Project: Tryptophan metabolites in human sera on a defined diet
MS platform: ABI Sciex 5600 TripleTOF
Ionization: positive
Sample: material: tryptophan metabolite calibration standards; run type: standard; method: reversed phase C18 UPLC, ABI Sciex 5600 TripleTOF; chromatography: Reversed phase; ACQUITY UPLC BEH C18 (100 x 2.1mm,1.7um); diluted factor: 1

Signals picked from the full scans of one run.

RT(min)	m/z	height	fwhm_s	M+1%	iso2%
18.94	429.298	5.5e2	9	-	-
18.94	219.199	4.3e2	25	-	-
18.94	239.118	4.2e2	18	-	-
18.94	436.400	3.9e2	14	-	-
18.94	205.109	3.0e2	11	-	-
18.94	341.135	2.7e2	16	-	-
18.94	273.201	2.5e2	21	-	-
18.94	383.343	2.4e2	14	-	-
19.05	261.162	4.5e2	16	-	-
19.21	84.966	1.1e3	32	-	-
19.21	125.998	3.4e2	28	-	-
19.21	144.011	3.1e2	28	-	-
19.36	61.011	3.5e2	34	-	-
19.40	239.117	3.7e2	18	-	-
19.40	108.971	3.0e2	25	-	-
19.40	130.062	3.0e2	30	-	-
19.44	55.012	3.6e2	18	-	-
19.44	61.043	3.0e2	18	-	-
19.70	158.019	1.0e3	14	-	-
19.93	215.996	3.2e2	18	-	-
